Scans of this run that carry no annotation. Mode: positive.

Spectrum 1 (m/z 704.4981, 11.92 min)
m/z          intensità
-------------------------
90.978       0.087
117.090      0.073
158.964      0.241
226.952      1.000
362.929      0.149
380.246      0.095
389.251      0.086
409.269      0.171
409.772      0.065
438.284      0.147
438.789      0.092
447.294      0.115
467.309      0.081
467.812      0.103
496.325      0.118
496.830      0.071
525.353      0.074
554.375      0.069
563.382      0.094
679.460      0.137
686.798      0.151
687.149      0.107

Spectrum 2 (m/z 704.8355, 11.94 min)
m/z          intensità
-------------------------
117.090      0.070
158.965      0.291
163.000      0.083
226.952      1.000
294.936      0.070
362.925      0.149
380.248      0.103
389.252      0.096
409.268      0.203
438.294      0.209
438.795      0.076
447.291      0.121
467.309      0.152
496.326      0.176
505.335      0.138
525.351      0.086
554.375      0.078
563.377      0.076
621.412      0.149
679.464      0.145
686.803      0.163
687.138      0.128

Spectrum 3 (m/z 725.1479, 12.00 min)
m/z          intensità
-------------------------
87.046       0.095
158.963      0.091
200.120      0.063
203.128      0.059
216.920      0.132
226.949      0.128
510.838      0.054
705.805      0.049
706.148      0.517
706.487      0.899
706.820      0.397
707.157      0.251
707.485      0.048
721.498      0.092
722.240      0.050
723.461      0.048
725.151      1.000

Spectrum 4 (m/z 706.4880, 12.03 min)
m/z          intensità
-------------------------
117.091      0.026
158.965      0.016
175.133      0.020
226.952      0.042
351.228      0.019
380.246      0.024
389.251      0.023
409.268      0.028
409.772      0.015
438.289      0.038
447.293      0.028
467.313      0.049
496.329      0.038
496.832      0.020
505.340      0.025
525.349      0.024
525.852      0.015
554.372      0.017
563.374      0.021
621.417      0.033
679.460      0.029
706.487      1.000

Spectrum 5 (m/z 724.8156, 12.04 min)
m/z          intensità
-------------------------
87.045       0.123
158.966      0.077
203.127      0.075
216.925      0.087
226.950      0.213
320.859      0.074
371.161      0.063
417.241      0.069
423.266      0.062
705.449      0.117
706.151      0.818
706.484      0.988
706.823      0.439
707.153      0.295
707.489      0.064
710.164      0.082
710.494      0.075
721.493      0.115
724.817      1.000

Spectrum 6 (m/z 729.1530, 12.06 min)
m/z          intensità
-------------------------
90.977       0.037
158.964      0.055
218.920      0.041
226.952      0.173
705.468      0.042
706.152      0.998
706.356      0.072
706.488      1.000
706.824      0.668
707.086      0.038
707.157      0.266
707.483      0.181
725.148      0.058
725.490      0.365
725.820      0.236
726.162      0.147
727.472      0.240

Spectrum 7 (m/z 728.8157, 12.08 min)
m/z          intensità
-------------------------
90.977       0.057
158.966      0.076
226.950      0.171
320.868      0.072
706.151      0.681
706.376      0.047
706.485      1.000
706.821      0.618
707.156      0.300
707.496      0.090
707.817      0.033
709.823      0.034
724.821      0.040
725.073      0.043
725.151      0.416
725.491      0.468
725.827      0.315
726.148      0.113
726.482      0.036
726.517      0.048
728.817      0.031

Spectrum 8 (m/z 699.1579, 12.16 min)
m/z          intensità
-------------------------
90.977       0.209
117.092      0.151
158.965      0.371
186.125      0.141
226.952      1.000
313.199      0.097
351.226      0.139
371.236      0.127
380.250      0.223
389.251      0.155
409.270      0.162
438.285      0.155
438.789      0.127
447.294      0.162
467.312      0.179
496.330      0.137
505.338      0.254
525.357      0.153
554.378      0.136
563.375      0.190
583.399      0.097
621.419      0.131

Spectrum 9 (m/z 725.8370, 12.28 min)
m/z          intensità
-------------------------
158.966      0.137
216.922      0.197
218.922      0.080
226.952      0.235
352.902      0.055
371.242      0.069
389.247      0.051
409.264      0.071
424.773      0.065
437.286      0.056
438.289      0.050
438.786      0.050
467.813      0.063
496.336      0.081
496.837      0.051
525.361      0.061
563.380      0.060
706.151      0.306
706.486      0.336
706.824      0.274
707.152      0.104
725.832      1.000

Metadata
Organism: Mus musculus
Instrument: maXis
Preparation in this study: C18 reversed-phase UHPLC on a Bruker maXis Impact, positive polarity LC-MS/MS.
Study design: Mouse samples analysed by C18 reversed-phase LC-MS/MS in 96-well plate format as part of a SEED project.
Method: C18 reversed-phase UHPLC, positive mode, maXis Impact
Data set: SEED - select analysis files
Repository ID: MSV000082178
